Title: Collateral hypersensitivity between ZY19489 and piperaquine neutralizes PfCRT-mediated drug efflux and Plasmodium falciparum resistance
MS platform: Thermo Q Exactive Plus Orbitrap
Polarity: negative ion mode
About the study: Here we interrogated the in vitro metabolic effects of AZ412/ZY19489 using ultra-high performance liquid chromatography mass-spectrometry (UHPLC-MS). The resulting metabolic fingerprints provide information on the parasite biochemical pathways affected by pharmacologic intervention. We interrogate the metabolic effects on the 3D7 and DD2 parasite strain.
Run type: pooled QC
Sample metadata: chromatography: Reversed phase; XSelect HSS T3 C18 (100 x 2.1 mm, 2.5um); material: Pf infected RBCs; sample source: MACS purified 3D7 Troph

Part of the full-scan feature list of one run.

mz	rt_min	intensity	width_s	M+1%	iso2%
219.031	13.86	5.3e4	14	-	-
219.088	13.87	1.4e5	18	-	-
587.032	13.87	1.3e5	6	15	-
157.051	13.87	1.1e5	6	-	-
220.027	13.87	1.0e5	33	-	-
239.034	13.87	7.4e4	14	-	-
299.235	13.87	6.6e4	18	18	-
143.072	13.88	3.6e5	34	-	-
165.039	13.88	8.5e4	11	-	-
221.024	13.88	8.3e4	33	-	-
202.039	13.88	5.5e4	13	-	-
194.031	13.89	1.1e5	14	-	-
402.012	13.89	9.4e4	6	-	-
179.015	13.89	6.9e4	14	-	-
628.058	13.89	5.2e4	6	-	-
275.018	13.90	4.5e5	8	8	-
203.035	13.90	6.9e4	13	-	-
195.027	13.91	1.3e5	13	-	-
151.020	13.91	1.1e5	33	-	-
218.032	13.92	2.6e5	13	-	-
219.028	13.92	2.2e5	13	-	-
271.120	13.92	1.1e5	6	14	17
150.024	13.92	8.5e4	33	-	-
382.102	13.94	1.8e5	6	17	-
217.035	13.94	1.3e5	13	-	-
265.084	13.94	6.1e4	6	-	-
232.156	13.95	3.2e5	22	15	-
160.936	13.95	1.1e5	34	-	-
153.016	13.95	9.0e4	14	-	-
152.020	13.95	7.0e4	14	-	-
357.157	13.96	1.9e5	5	15	-
196.939	13.97	5.3e5	28	-	-
297.135	13.97	2.7e5	5	17	-
147.030	13.97	2.0e5	5	-	-
256.961	13.97	1.6e5	6	-	-
130.944	13.97	1.4e5	42	-	-
246.956	13.97	1.1e5	4	-	-
287.971	13.97	1.1e5	4	-	-
186.077	13.97	5.8e4	6	-	-
450.983	13.97	5.6e4	5	-	-
372.904	13.98	5.1e5	50	-	-
388.869	13.98	1.5e5	33	-	-
288.968	13.98	1.4e5	5	-	-
244.961	13.98	9.5e4	10	-	-
264.138	13.98	6.0e4	9	-	-
268.133	13.99	1.0e5	6	-	-
333.112	13.99	9.7e4	4	-	-
290.968	13.99	6.8e4	7	-	-
272.975	13.99	5.6e4	5	-	-
177.040	13.99	5.5e4	4	-	-
174.941	13.99	2.9e5	3	-	-
174.932	13.99	2.5e5	7	-	-
274.883	13.99	2.4e5	11	-	-
625.860	13.99	1.4e5	12	-	-
189.041	13.99	7.3e4	8	-	-
115.004	13.99	7.1e4	6	-	-
258.976	13.99	5.8e4	9	-	-
209.059	13.99	5.8e4	9	-	-
273.074	13.99	5.2e4	3	-	-
213.973	14.00	1.7e5	10	-	-
383.908	14.00	6.6e4	9	-	-
889.807	14.00	6.5e4	11	-	-
545.860	14.00	5.9e4	10	-	-
514.954	14.01	4.8e5	7	13	-
548.868	14.01	4.8e5	28	-	-
710.837	14.01	3.0e5	10	-	-
138.971	14.01	2.7e5	5	-	-
724.833	14.01	2.0e5	18	-	-
174.627	14.01	1.8e5	5	-	-
305.070	14.01	1.7e5	6	23	-
690.919	14.01	1.6e5	7	-	-
384.904	14.01	1.3e5	9	-	-
651.413	14.01	1.3e5	8	-	-
202.949	14.01	1.2e5	9	-	-
801.824	14.01	1.2e5	9	-	-
740.798	14.01	8.8e4	15	-	-
943.391	14.01	7.5e4	6	-	-
349.984	14.01	6.5e4	7	-	-
392.878	14.01	6.5e4	10	-	-
184.981	14.01	6.0e4	4	-	-
544.965	14.01	5.9e4	6	-	-
827.880	14.01	5.8e4	6	-	-
739.897	14.01	5.4e4	6	-	-
127.577	14.02	4.8e5	9	-	-
209.986	14.02	1.9e5	7	-	-
368.936	14.02	1.5e5	7	-	-
186.990	14.02	1.3e5	6	-	-
212.978	14.02	1.1e5	7	-	-
633.842	14.02	1.1e5	7	-	-
254.104	14.02	7.5e4	6	-	-
927.338	14.02	6.3e4	6	-	-
117.020	14.02	5.6e4	9	-	-
614.869	14.03	5.4e5	7	11	-
827.378	14.03	3.1e5	7	15	-
966.797	14.03	1.7e5	7	-	-
186.936	14.03	1.6e5	5	-	-
713.842	14.03	1.4e5	10	16	-
542.858	14.03	1.4e5	6	-	-
712.880	14.03	1.1e5	5	-	-
755.763	14.03	1.1e5	9	-	-
175.289	14.03	8.5e4	10	-	-
855.410	14.03	8.2e4	5	-	-
832.003	14.03	6.1e4	6	-	-
378.914	14.03	5.4e4	10	-	-
626.848	14.04	4.0e5	6	-	-
915.360	14.04	2.7e5	7	-	-
739.396	14.04	2.6e5	7	14	-
564.833	14.04	1.2e5	12	-	-
802.812	14.04	1.1e5	6	-	-
791.335	14.04	9.1e4	4	121	-
465.360	14.04	8.0e4	16	-	-
709.841	14.04	7.7e4	7	-	-
721.824	14.04	7.3e4	8	-	-
285.020	14.04	6.5e4	6	-	-
915.862	14.04	6.3e4	5	-	-
638.826	14.04	6.1e4	8	-	-
879.317	14.04	6.0e4	6	161	-
718.823	14.04	5.6e4	7	-	-
775.941	14.04	5.5e4	6	-	-
627.349	14.04	5.2e4	5	-	-
809.807	14.04	5.2e4	6	-	-
174.941	14.05	4.3e5	3	-	-
174.974	14.05	4.1e5	2	-	-
174.970	14.05	2.1e5	4	-	-
902.774	14.05	2.1e5	6	-	-
350.876	14.05	1.6e5	3	-	-
350.970	14.05	1.4e5	3	-	-
951.905	14.05	1.4e5	6	-	-
175.020	14.05	1.3e5	5	-	-
350.852	14.05	1.2e5	7	-	-
703.353	14.05	1.1e5	6	-	-
890.793	14.05	7.2e4	6	-	-
350.957	14.05	7.0e4	7	-	-
369.000	14.05	6.1e4	7	-	-
538.865	14.06	5.3e5	6	9	-
143.072	14.06	3.8e5	8	-	-
714.830	14.06	2.6e5	5	10	-
533.875	14.06	2.0e5	9	-	-
174.895	14.06	2.0e5	7	-	-
174.964	14.06	1.3e5	4	-	-
156.950	14.06	9.5e4	9	-	-
462.862	14.06	9.5e4	6	-	-
128.036	14.06	9.2e4	39	-	-
362.901	14.06	7.6e4	7	-	-
839.357	14.06	7.3e4	6	-	-
641.324	14.06	7.0e4	9	-	-
350.745	14.06	6.9e4	7	-	-
539.367	14.06	6.2e4	5	81	-
350.944	14.06	6.0e4	6	-	-
224.998	14.06	5.9e4	7	-	-
191.057	14.06	5.6e4	8	-	-
454.876	14.06	5.2e4	5	-	-
450.883	14.07	2.6e5	6	-	-
174.945	14.07	1.6e5	8	-	-
553.342	14.07	1.3e5	7	-	-
350.962	14.07	5.9e4	9	-	-
174.943	14.08	1.4e5	8	-	-
579.798	14.09	2.3e5	14	-	-
274.982	14.09	2.0e5	5	-	-
174.989	14.09	1.0e5	6	-	-
156.942	14.09	7.5e4	12	-	-
565.321	14.09	6.5e4	6	-	-
477.339	14.09	6.0e4	8	-	-
986.407	14.10	9.5e4	3	-	-
810.443	14.10	6.7e4	6	-	-
174.991	14.10	5.4e4	4	-	-
264.953	14.11	2.0e5	7	-	-
174.939	14.11	1.3e5	3	-	-
174.894	14.11	1.1e5	6	-	-
898.425	14.11	7.9e4	6	-	-
350.992	14.11	6.8e4	9	-	-
918.035	14.12	3.0e5	6	25	11
189.077	14.12	1.5e5	9	-	-
166.015	14.12	9.9e4	6	-	-
424.050	14.12	6.0e4	6	-	-
588.077	14.12	5.5e4	7	-	-
302.046	14.13	1.8e5	5	-	-
174.982	14.13	1.4e5	5	-	-
350.965	14.13	6.0e4	13	-	-
403.833	14.15	4.9e5	33	-	-
136.077	14.16	1.6e5	18	-	-
246.062	14.17	2.5e5	7	11	-
166.975	14.18	9.2e4	7	-	-
578.961	14.18	5.9e4	7	-	-
402.996	14.19	2.8e5	6	12	-
442.018	14.19	1.0e5	6	-	-
193.018	14.19	5.8e4	7	-	-
320.979	14.20	1.1e5	6	-	-
139.040	14.20	9.5e4	6	-	-
201.041	14.20	6.2e4	7	-	-
299.235	14.20	6.1e4	11	-	-
201.077	14.21	4.1e5	6	10	-
275.018	14.21	1.3e5	5	-	-
187.062	14.21	6.4e4	24	-	-
381.073	14.23	5.9e4	5	-	-
232.047	14.24	1.3e5	5	-	-
159.067	14.25	2.1e5	25	-	-
266.959	14.26	6.6e4	5	-	-
174.933	14.27	8.8e4	17	-	-
248.024	14.28	5.7e4	6	-	-
198.992	14.28	5.1e4	7	-	-
184.974	14.29	2.0e5	6	-	-
624.854	14.29	1.9e5	5	-	-
370.893	14.29	9.2e4	4	-	-
195.927	14.29	9.0e4	6	-	-
177.040	14.29	7.1e4	7	-	-
302.046	14.30	2.9e5	6	13	-
140.967	14.30	2.3e5	6	-	-
294.907	14.30	1.2e5	7	-	-
183.978	14.30	1.0e5	6	-	-
470.871	14.30	8.2e4	7	-	-
196.886	14.30	6.7e4	7	-	-
176.917	14.30	5.5e4	6	-	-
558.066	14.31	7.7e4	7	-	-
139.971	14.31	5.6e4	6	-	-
174.940	14.32	1.0e5	2	-	-
163.041	14.32	5.3e4	8	-	-
440.134	14.35	9.9e4	6	23	-
352.901	14.35	7.1e4	7	-	-
199.062	14.35	5.8e4	8	-	-
338.990	14.36	2.2e5	7	-	-
396.038	14.36	9.4e4	4	-	-
202.109	14.36	7.2e4	17	-	-
176.936	14.37	1.3e5	6	-	-
208.062	14.37	5.7e4	6	-	-
474.035	14.38	1.5e5	6	10	-
174.974	14.39	1.0e5	3	-	-
165.020	14.40	4.1e5	2	-	-
185.082	14.40	1.2e5	19	-	-
279.107	14.41	1.6e5	10	-	-
334.959	14.41	1.5e5	4	-	-
192.972	14.41	9.1e4	5	-	-
174.981	14.41	7.9e4	5	-	-
112.041	14.41	6.1e4	8	-	-
342.940	14.42	4.5e5	6	6	-
518.904	14.42	7.6e4	6	-	-
260.151	14.43	1.3e5	37	15	-
278.111	14.43	7.6e4	9	-	-
215.093	14.43	7.4e4	11	-	-
156.067	14.43	7.4e4	21	-	-
246.135	14.43	6.1e4	83	-	-
203.057	14.46	1.2e5	12	-	-
200.130	14.48	1.1e5	16	-	-
174.961	14.49	1.4e5	6	-	-
160.936	14.49	8.9e4	61	-	-
277.091	14.50	5.1e4	7	-	-
171.067	14.51	4.8e5	7	8	-
601.988	14.51	4.0e5	7	12	-
211.098	14.51	1.2e5	8	12	-
276.989	14.52	3.4e5	6	6	-
174.981	14.52	7.4e4	14	-	-
161.082	14.54	3.3e5	8	8	-
664.120	14.56	5.3e4	7	40	-
165.039	14.57	5.5e4	15	-	-
281.123	14.58	9.0e4	7	-	-
259.098	14.61	1.3e5	8	-	-
258.102	14.61	1.0e5	7	-	-
188.098	14.62	7.2e4	9	-	-
174.933	14.62	5.2e4	15	-	-
189.094	14.63	2.9e5	9	8	15
251.112	14.63	1.5e5	9	-	-
250.116	14.63	7.0e4	9	-	-
286.240	14.64	4.6e5	10	17	-
261.096	14.64	8.5e4	22	-	-
304.080	14.65	7.2e4	5	-	-
199.062	14.66	1.1e5	7	-	-
215.177	14.66	6.2e4	33	-	-
199.098	14.70	5.7e4	25	-	-
196.977	14.72	1.2e5	6	-	-
377.137	14.72	5.2e4	6	-	-
158.083	14.73	9.5e4	17	-	-
391.311	14.74	6.5e4	10	-	-
305.046	14.75	3.2e5	6	9	-
415.356	14.75	2.8e5	11	23	-
272.115	14.75	1.3e5	7	13	-
228.125	14.75	1.0e5	8	-	-
401.340	14.75	1.0e5	42	-	-
157.051	14.76	1.1e5	8	-	-
268.120	14.77	5.1e5	6	14	-
422.089	14.77	3.5e5	6	15	4
211.098	14.77	2.0e5	9	11	-
182.989	14.81	1.6e5	25	-	-
155.002	14.81	1.2e5	73	-	-
303.084	14.81	8.3e4	6	-	-
313.130	14.85	6.6e4	8	-	-
151.023	14.86	9.8e4	44	-	-
165.039	14.86	7.9e4	30	-	-
198.078	14.87	4.0e5	6	11	-
217.004	14.87	3.7e5	76	-	-
219.088	14.87	1.1e5	67	-	-
205.072	14.87	9.9e4	7	-	-
292.178	14.87	6.3e4	17	-	-
268.133	14.87	5.9e4	15	-	-
178.019	14.87	5.3e4	29	-	-
175.021	14.88	5.4e4	4	-	-
323.132	14.89	5.1e4	6	-	-
333.112	14.90	2.3e5	7	16	37
163.062	14.90	6.3e4	7	-	-
385.188	14.90	5.8e4	7	-	-
481.086	14.91	8.9e4	7	-	-
208.135	14.93	3.6e5	10	14	-
172.099	14.93	2.9e5	52	12	-
355.262	14.93	2.3e5	10	19	-
203.035	14.94	8.9e4	36	-	-
147.047	14.94	5.1e4	43	-	-
202.039	14.95	6.7e4	37	-	-
202.988	14.95	5.4e4	66	-	-
217.072	14.96	4.7e5	7	10	-
218.032	14.96	4.3e5	35	-	-
219.028	14.96	3.5e5	34	-	-
217.035	14.96	2.3e5	35	-	-
150.024	14.96	9.5e4	29	-	-
263.035	14.97	2.2e5	34	-	-
261.042	14.97	2.1e5	34	-	-
136.077	14.97	1.6e5	14	10	-
220.027	14.97	1.1e5	34	-	-
239.034	14.97	8.3e4	33	-	-
179.015	14.97	7.5e4	30	-	-
219.031	14.97	5.7e4	35	-	-
304.177	15.00	8.9e4	23	-	-
174.961	15.00	7.1e4	21	-	-
216.039	15.00	5.7e4	35	-	-
217.051	15.00	5.5e4	29	-	-
262.039	15.01	3.3e5	34	-	-
187.062	15.01	7.9e4	12	-	-
175.021	15.01	7.1e4	3	-	-
174.025	15.01	6.0e4	29	-	-
244.156	15.02	1.1e5	21	-	-
224.057	15.02	7.5e4	6	-	-
171.067	15.03	3.5e5	7	8	-
175.021	15.04	5.5e4	4	-	-
131.014	15.05	7.0e4	50	-	-
333.112	15.06	3.5e5	7	15	30
169.087	15.06	1.5e5	25	11	-
385.188	15.06	9.0e4	5	-	-
323.132	15.06	8.4e4	5	-	-
495.082	15.06	7.9e4	7	-	-
123.625	15.06	6.3e4	6	-	-
275.151	15.06	5.7e4	86	-	-
193.034	15.06	5.4e4	26	-	-
195.027	15.07	1.5e5	50	-	-
194.031	15.07	1.4e5	50	-	-
151.020	15.07	1.3e5	50	-	-
127.077	15.07	1.3e5	56	-	-
481.086	15.07	1.1e5	6	15	-
163.062	15.07	1.1e5	6	-	-
238.038	15.07	9.7e4	35	-	-
260.046	15.07	6.7e4	33	-	-
230.140	15.09	7.3e4	29	-	-
284.115	15.09	6.2e4	6	-	-
221.024	15.10	1.0e5	35	-	-
270.135	15.10	6.4e4	15	-	-
129.056	15.12	1.7e5	41	-	-
306.046	15.12	7.0e4	29	-	-
286.240	15.13	5.0e5	9	17	-
169.049	15.14	6.1e4	70	-	-
271.121	15.15	1.8e5	8	-	-
159.106	15.15	1.7e5	4	21	-
159.123	15.15	8.5e4	4	-	-
159.157	15.15	6.2e4	5	-	-
333.193	15.16	7.1e4	8	-	-
202.114	15.17	4.7e5	9	10	35
317.121	15.17	2.0e5	7	-	-
326.203	15.17	1.7e5	5	16	63
357.050	15.17	1.2e5	7	-	-
217.126	15.17	7.6e4	8	-	-
293.120	15.17	5.7e4	8	-	-
246.121	15.18	2.9e5	9	10	23
241.106	15.18	2.7e5	8	12	-
205.106	15.18	2.4e5	9	10	-
316.124	15.18	2.0e5	7	-	-
287.129	15.18	1.1e5	8	-	-
286.133	15.18	9.2e4	7	-	-
315.128	15.18	7.8e4	7	-	-
245.121	15.18	7.2e4	9	-	-
221.121	15.18	7.1e4	8	-	-
260.100	15.18	5.6e4	8	-	-
264.131	15.19	4.6e5	9	9	20
185.100	15.19	6.8e4	8	-	-
263.135	15.19	6.2e4	9	-	-
167.072	15.19	5.9e4	12	-	-
255.091	15.19	5.5e4	7	-	-
388.272	15.20	3.3e5	9	20	-
214.146	15.20	1.0e5	29	-	-
263.112	15.20	8.8e4	13	-	-
358.225	15.21	8.3e4	11	-	-
392.267	15.21	7.0e4	8	-	-
261.096	15.22	1.1e5	8	-	-
224.130	15.22	9.0e4	28	-	-
179.035	15.22	5.4e4	7	-	-
159.118	15.23	8.8e4	7	-	-
320.063	15.24	3.8e5	7	15	-
264.138	15.24	1.3e5	23	14	48
258.135	15.24	9.8e4	21	-	-
186.078	15.24	8.4e4	13	-	-
302.053	15.24	5.7e4	7	-	-
289.167	15.25	1.7e5	59	-	-
242.141	15.25	1.1e5	33	-	-
316.214	15.25	5.1e4	23	-	-
198.114	15.26	1.8e5	36	-	-
